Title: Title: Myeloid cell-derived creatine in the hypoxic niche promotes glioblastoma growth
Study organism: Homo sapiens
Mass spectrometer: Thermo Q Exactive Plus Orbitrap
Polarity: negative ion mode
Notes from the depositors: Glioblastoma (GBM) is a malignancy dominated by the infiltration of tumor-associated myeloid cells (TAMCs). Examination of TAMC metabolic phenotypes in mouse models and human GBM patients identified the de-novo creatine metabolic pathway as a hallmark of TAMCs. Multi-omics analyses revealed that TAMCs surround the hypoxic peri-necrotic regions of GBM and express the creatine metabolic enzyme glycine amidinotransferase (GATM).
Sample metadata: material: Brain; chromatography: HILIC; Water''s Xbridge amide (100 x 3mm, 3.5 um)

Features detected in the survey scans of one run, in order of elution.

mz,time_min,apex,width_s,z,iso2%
213.1244,18.18,4.6e4,20,-,-
185.0818,18.18,4.5e4,27,-,-
199.1702,18.18,4.1e4,28,-,-
104.0352,18.21,1.6e6,31,-,-
145.0871,18.21,7.6e4,106,-,-
98.9735,18.21,6.2e4,16,-,-
252.9855,18.21,5.7e4,24,-,-
145.0699,18.21,5.6e4,14,-,-
295.0853,18.21,4.8e4,24,-,-
182.9884,18.21,4.3e4,35,-,-
203.0293,18.25,5.8e4,14,-,-
150.9915,18.25,3.9e4,29,-,-
119.0392,18.28,1.5e5,57,-,-
122.9755,18.28,6.8e4,22,-,-
136.0400,18.28,4.9e4,22,-,-
327.0672,18.28,4.4e4,14,-,-
269.2120,18.28,4.1e4,22,-,-
98.9667,18.31,1.7e6,37,-,-
61.9882,18.31,1.4e6,24,-,-
125.9001,18.31,2.0e5,22,-,-
114.9802,18.31,3.4e4,10,-,-
89.0232,18.34,3.6e5,53,-,-
293.1777,18.34,7.8e4,122,-,-
170.0460,18.34,6.1e4,24,-,-
358.2210,18.34,5.8e4,16,-,-
234.9213,18.34,5.7e4,47,-,-
218.0669,18.34,5.3e4,27,-,-
196.0282,18.34,4.6e4,29,-,-
114.0559,18.38,3.3e6,20,-,-
198.9832,18.38,6.1e4,37,-,-
304.2364,18.38,6.0e4,16,-,-
266.0892,18.38,5.9e4,29,-,-
132.0916,18.38,4.7e4,35,-,-
112.9877,18.38,4.5e4,12,-,-
141.0556,18.41,6.9e4,96,-,-
119.0252,18.41,6.9e4,120,-,-
227.1287,18.41,5.2e4,37,-,-
198.9908,18.41,5.2e4,22,-,-
155.0537,18.41,3.5e4,22,-,-
185.1182,18.44,6.8e4,16,-,-
